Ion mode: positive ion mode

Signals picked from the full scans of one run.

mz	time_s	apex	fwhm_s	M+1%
684.567	1011	1.2e2	24	-
478.409	1011	8.9e1	3	-
349.280	1011	4.6e1	17	-
646.566	1012	1.4e2	4	-
586.473	1012	1.4e2	16	-
584.493	1012	1.4e2	3	-
602.528	1012	1.3e2	6	-
520.459	1012	1.3e2	20	-
641.525	1012	1.2e2	4	-
746.564	1012	1.0e2	11	-
669.537	1012	1.0e2	7	-
448.359	1012	8.0e1	8	-
419.320	1012	7.9e1	5	-
726.607	1012	7.9e1	7	-
715.579	1012	7.2e1	5	-
745.573	1012	6.5e1	5	-
449.367	1012	1.6e2	8	-
534.470	1012	1.4e2	9	-
393.309	1012	1.4e2	39	-
685.552	1012	1.0e2	4	-
699.569	1012	1.0e2	4	-
683.568	1012	9.2e1	7	-
416.298	1012	4.6e1	4	-
632.561	1013	1.5e2	12	-
657.525	1013	1.2e2	5	-
626.529	1013	1.2e2	3	-
616.455	1013	1.1e2	4	-
502.401	1013	8.4e1	5	-
403.295	1013	8.0e1	8	-
634.576	1013	1.6e2	5	-
498.393	1013	1.5e2	18	-
537.493	1013	1.5e2	3	-
555.447	1013	1.4e2	6	-
588.507	1013	1.4e2	6	-
659.520	1013	1.4e2	6	-
635.559	1013	1.4e2	8	-
648.605	1013	1.2e2	3	-
701.574	1013	1.2e2	5	-
367.297	1013	7.4e1	10	-
580.465	1013	7.4e1	6	-
745.589	1013	6.8e1	7	-
395.325	1013	6.0e1	6	-
467.407	1014	1.5e2	6	-
700.572	1014	1.5e2	14	-
631.524	1014	1.4e2	12	-
542.424	1014	1.4e2	7	-
709.576	1014	7.6e1	9	-
713.600	1014	7.0e1	5	-
740.627	1014	6.4e1	7	-
389.271	1014	4.7e1	5	-
352.294	1014	3.8e1	6	-
611.513	1014	1.4e2	5	-
499.389	1014	1.3e2	18	-
438.375	1014	1.3e2	20	-
651.547	1014	1.0e2	6	-
544.461	1014	9.6e1	4	-
712.607	1014	8.5e1	5	-
421.337	1014	8.2e1	10	-
512.496	1014	7.7e1	6	-
497.370	1014	7.4e1	4	-
417.304	1014	6.8e1	8	-
369.309	1014	6.8e1	15	-
509.461	1015	1.6e2	47	-
662.599	1015	1.3e2	4	-
711.592	1015	8.0e1	7	-
853.228	1015	4.2e1	4	-
420.347	1015	4.2e1	4	-
481.421	1015	1.5e2	6	-
594.573	1015	1.5e2	7	-
497.458	1015	9.7e1	15	-
850.240	1015	8.9e1	6	-
502.411	1015	8.6e1	5	-
851.240	1015	8.4e1	5	-
852.243	1015	7.4e1	6	-
460.368	1015	6.3e1	4	-
397.328	1015	5.9e1	12	-
498.484	1015	5.2e1	6	-
402.280	1015	5.1e1	8	-
458.343	1015	4.6e1	8	-
735.567	1015	3.7e1	4	-
510.478	1016	1.3e2	5	-
641.513	1016	1.1e2	7	-
698.588	1016	1.1e2	7	-
464.398	1016	9.6e1	14	-
476.390	1016	8.5e1	7	-
697.578	1016	7.8e1	4	-
217.101	1016	6.8e1	11	-
511.381	1016	5.8e1	6	-
749.545	1016	5.8e1	5	-
753.596	1016	5.5e1	5	-
580.549	1016	1.6e2	5	-
506.434	1016	1.2e2	7	-
540.532	1016	8.0e1	3	-
693.572	1016	7.9e1	3	-
497.378	1016	7.7e1	2	-
394.330	1016	7.6e1	4	-
724.612	1016	6.7e1	4	-
768.646	1016	5.3e1	6	-
447.349	1017	1.5e2	7	-
469.412	1017	1.4e2	4	-
541.442	1017	1.2e2	3	-
539.423	1017	9.0e1	5	-
411.348	1017	7.8e1	7	-
403.295	1017	7.7e1	4	-
743.603	1017	7.2e1	4	-
550.168	1017	8.3e1	5	51
313.231	1017	5.8e1	18	-
357.255	1018	1.4e2	13	-
520.463	1018	1.2e2	5	-
670.562	1018	1.2e2	5	-
673.557	1018	1.1e2	10	-
686.578	1018	1.1e2	3	-
715.587	1018	7.0e1	5	-
541.130	1018	5.5e1	3	-
368.297	1018	5.3e1	7	-
756.609	1018	5.1e1	5	-
702.665	1018	4.9e1	4	-
383.324	1018	4.6e1	4	-
704.686	1018	4.6e1	5	-
700.566	1018	1.5e2	3	-
631.511	1018	1.1e2	3	-
540.443	1018	1.1e2	6	-
668.551	1018	7.6e1	4	-
500.393	1018	7.2e1	6	-
540.149	1018	7.2e1	6	-
680.578	1018	7.0e1	4	-
409.349	1018	6.2e1	5	-
832.228	1018	4.1e1	6	-
598.500	1019	1.5e2	9	-
519.131	1019	5.0e1	5	-
530.437	1019	1.1e2	8	-
405.307	1019	1.1e2	9	-
553.436	1019	9.7e1	6	-
516.421	1019	9.4e1	6	-
685.565	1019	9.2e1	8	-
553.526	1019	8.3e1	4	-
526.516	1019	7.7e1	8	-
426.375	1019	6.0e1	5	-
402.288	1019	5.5e1	8	-
533.352	1019	5.2e1	3	-
481.426	1020	1.4e2	4	-
473.365	1020	1.4e2	35	-
701.577	1020	1.2e2	4	-
833.224	1020	4.9e1	5	-
611.524	1020	1.4e2	3	-
369.308	1020	6.0e1	3	-
745.582	1021	6.7e1	6	-
655.539	1021	1.3e2	11	-
538.514	1021	1.3e2	4	-
490.409	1021	1.0e2	9	-
703.207	1021	8.4e1	2	-
704.202	1021	8.0e1	3	-
394.323	1021	7.2e1	5	-
446.337	1021	6.6e1	4	-
824.660	1021	6.1e1	5	-
832.635	1021	5.6e1	9	-
587.482	1022	1.6e2	20	-
659.532	1022	1.6e2	10	-
620.598	1022	1.2e2	3	-
634.606	1022	1.2e2	3	-
488.391	1022	8.2e1	6	-
725.591	1022	7.6e1	12	-
460.364	1022	6.7e1	7	-
434.351	1022	4.8e1	7	-
635.562	1022	1.6e2	4	-
648.610	1022	1.5e2	4	-
684.578	1022	1.2e2	5	-
643.533	1022	1.2e2	7	-
554.546	1022	9.6e1	4	-
408.337	1022	8.6e1	3	-
266.166	1022	8.2e1	4	-
512.497	1022	7.6e1	4	-
175.144	1022	5.8e1	4	-
758.573	1022	5.1e1	3	-
498.387	1023	1.5e2	6	-
366.318	1023	1.4e2	7	-
435.356	1023	1.4e2	20	-
596.492	1023	1.3e2	8	-
431.325	1023	1.2e2	11	-
478.409	1023	1.2e2	9	-
226.174	1023	1.2e2	5	-
511.486	1023	1.0e2	2	-
616.561	1023	1.0e2	5	-
525.405	1023	1.0e2	7	-
336.314	1023	9.8e1	3	-
403.301	1023	7.6e1	3	-
339.643	1023	6.8e1	4	-
209.154	1023	6.4e1	3	-
427.386	1023	6.4e1	22	-
798.662	1023	5.9e1	6	-
495.447	1023	1.6e2	15	-
508.454	1023	1.6e2	10	-
613.505	1023	1.5e2	4	-
640.544	1023	1.5e2	4	-
541.437	1023	1.4e2	6	-
698.591	1023	1.4e2	17	-
352.318	1023	1.2e2	3	-
497.462	1023	1.1e2	5	-
471.359	1023	1.1e2	4	-
433.340	1023	1.1e2	30	-
744.578	1023	1.0e2	10	-
511.387	1023	9.4e1	4	-
193.155	1023	9.1e1	4	-
457.347	1023	8.5e1	9	-
211.166	1023	7.9e1	4	-
379.364	1023	6.3e1	3	-
597.494	1024	1.6e2	12	-
481.431	1024	1.6e2	6	-
622.596	1024	1.5e2	4	-
588.518	1024	1.5e2	7	-
560.483	1024	1.5e2	24	-
453.401	1024	1.4e2	13	-
518.438	1024	1.4e2	22	-
627.514	1024	1.4e2	26	-
483.443	1024	1.2e2	4	-
464.394	1024	1.2e2	33	-
462.386	1024	1.1e2	6	-
392.299	1024	8.8e1	3	-
713.598	1024	8.1e1	3	-
690.667	1024	7.5e1	3	-
499.392	1024	1.6e2	48	-
459.348	1024	1.6e2	20	42
599.495	1024	1.6e2	9	-
632.563	1024	1.6e2	4	-
611.517	1024	1.6e2	15	-
635.553	1024	1.5e2	4	-
546.464	1024	1.4e2	12	-
558.462	1024	1.4e2	23	-
568.560	1024	1.3e2	14	-
699.573	1024	1.2e2	7	-
655.530	1024	1.1e2	3	-
502.402	1024	1.0e2	44	-
462.381	1024	9.9e1	26	-
717.549	1024	9.1e1	8	67
512.507	1024	7.3e1	5	-
470.439	1024	7.2e1	7	-
706.693	1024	6.4e1	4	-
250.173	1024	6.2e1	5	-
666.672	1024	6.2e1	6	-
645.535	1025	1.6e2	12	-
670.568	1025	1.6e2	10	-
629.518	1025	1.5e2	30	-
437.370	1025	1.5e2	65	-
647.554	1025	1.5e2	8	-
574.502	1025	1.4e2	7	-
642.544	1025	1.4e2	8	-
625.514	1025	1.4e2	4	-
643.525	1025	1.4e2	7	-
476.395	1025	1.3e2	26	-
667.543	1025	1.2e2	7	-
653.533	1025	1.2e2	10	-
450.383	1025	1.1e2	29	-
695.574	1025	1.0e2	5	-
471.353	1025	1.0e2	4	-
554.438	1025	8.5e1	8	-
747.577	1025	8.5e1	6	-
705.512	1025	8.1e1	8	-
383.331	1025	7.9e1	3	-
469.341	1025	7.7e1	6	-
729.578	1025	7.2e1	9	-
741.611	1025	7.1e1	4	-
530.434	1025	1.4e2	45	-
651.544	1025	1.1e2	5	-
486.383	1025	8.7e1	4	-
313.326	1025	8.4e1	4	-
979.810	1025	5.4e1	6	-
923.729	1025	5.0e1	5	-
583.484	1026	1.5e2	5	-
488.391	1026	1.0e2	7	-
443.327	1026	9.9e1	7	-
394.329	1026	8.8e1	4	-
367.305	1026	7.4e1	10	-
754.656	1026	7.1e1	13	-
611.179	1026	6.6e1	15	-
434.355	1026	6.0e1	19	-
985.814	1026	4.2e1	4	-
560.477	1026	1.6e2	13	-
506.439	1026	1.5e2	10	-
654.559	1026	1.5e2	6	-
541.435	1026	1.4e2	3	-
553.520	1026	1.2e2	5	-
540.430	1026	1.0e2	8	-
102.088	1026	9.9e1	58	-
711.592	1026	9.7e1	11	-
446.331	1026	7.7e1	6	-
397.335	1026	7.6e1	3	-
537.159	1026	7.2e1	6	-
639.547	1027	1.6e2	6	-
685.563	1027	1.0e2	4	-
710.599	1027	7.5e1	3	-
740.629	1027	7.2e1	8	-
382.316	1027	5.2e1	3	-
511.478	1027	1.2e2	4	-
746.553	1027	9.6e1	14	-
354.280	1027	5.8e1	8	-
769.639	1027	5.5e1	5	-
546.467	1028	1.4e2	14	-
709.587	1028	8.4e1	9	-
921.718	1028	7.5e1	3	-
217.102	1028	7.0e1	5	-
392.294	1028	7.0e1	5	-
369.308	1028	6.6e1	19	-
402.284	1028	5.8e1	13	-
931.745	1028	4.8e1	8	-
423.347	1028	1.3e2	23	-
504.414	1028	1.3e2	4	-
598.507	1028	1.3e2	3	-
544.453	1028	1.3e2	11	-
703.550	1028	1.2e2	3	-
671.557	1028	1.1e2	11	-
669.560	1028	1.1e2	10	-
380.317	1028	9.8e1	32	-
738.634	1028	6.4e1	4	-
336.289	1028	5.4e1	6	-
523.477	1029	1.6e2	5	-
684.572	1029	1.5e2	19	-
613.515	1029	1.4e2	2	-
526.521	1029	1.1e2	3	-
381.313	1029	1.0e2	72	-
457.340	1029	9.7e1	21	-
727.597	1029	7.7e1	8	-
717.560	1029	7.4e1	5	-
737.611	1029	5.8e1	5	-
494.435	1029	1.6e2	32	-
357.254	1029	1.4e2	26	-
685.556	1029	1.2e2	7	-
525.491	1029	1.2e2	9	-
478.411	1029	1.1e2	10	-
539.430	1029	1.1e2	4	-
712.600	1029	1.1e2	14	68
683.559	1029	1.1e2	6	-
394.325	1029	1.0e2	11	-
725.605	1029	9.6e1	9	-
681.553	1029	9.2e1	5	-
448.361	1029	8.3e1	4	-
472.365	1029	6.5e1	18	-
406.317	1029	5.5e1	6	-
939.759	1029	4.6e1	4	-
631.523	1030	1.5e2	11	-
438.373	1030	1.5e2	43	-
641.523	1030	1.5e2	6	-
655.540	1030	1.4e2	11	-
471.357	1030	1.2e2	20	-
516.420	1030	1.1e2	12	-
469.340	1030	8.6e1	4	-
689.546	1030	8.3e1	4	-
512.495	1030	7.2e1	5	-
704.545	1030	6.5e1	4	-
510.474	1030	1.6e2	5	-
700.577	1030	1.5e2	6	-
492.425	1030	1.3e2	27	-
644.501	1030	1.2e2	4	-
273.160	1030	1.0e2	9	-
675.531	1030	9.8e1	3	-
474.370	1030	8.1e1	4	-
741.598	1030	6.1e1	7	-
146.978	1030	5.9e1	25	-
492.415	1031	1.4e2	7	-
504.422	1031	1.3e2	34	-
452.385	1031	1.3e2	9	-
676.645	1031	1.2e2	3	-
669.546	1031	1.1e2	7	-
436.361	1031	8.4e1	3	-
460.362	1031	8.0e1	2	-
448.369	1031	7.9e1	7	-
920.699	1031	7.2e1	14	-
498.482	1031	6.9e1	4	-
446.325	1031	6.7e1	6	-
409.344	1031	6.5e1	12	-
832.236	1031	6.2e1	7	-
444.329	1031	5.7e1	2	-
926.731	1031	4.9e1	4	-
509.359	1031	4.7e1	4	-
651.553	1031	1.5e2	5	-
555.441	1031	1.3e2	4	-
417.307	1031	1.1e2	8	-
674.621	1031	1.1e2	6	-
668.567	1031	1.0e2	5	-
490.407	1031	1.0e2	12	-
697.569	1031	9.7e1	5	-
526.513	1031	8.9e1	5	-
291.248	1031	4.9e1	20	-
322.286	1031	4.8e1	4	-
335.271	1032	1.4e2	10	-
466.404	1032	1.2e2	37	-
405.309	1032	1.2e2	43	-
500.392	1032	8.2e1	3	-
422.352	1032	7.0e1	4	-
743.576	1032	6.1e1	8	-
757.610	1032	5.8e1	3	-
833.241	1032	5.4e1	7	-
834.227	1032	5.1e1	7	-
648.614	1032	1.3e2	5	-
443.323	1032	1.1e2	8	-
687.558	1032	9.1e1	9	-
726.627	1032	8.2e1	4	-
934.722	1032	4.9e1	5	-
1067.904	1032	4.2e1	5	-
707.681	1032	3.9e1	6	-
551.502	1033	1.6e2	8	-
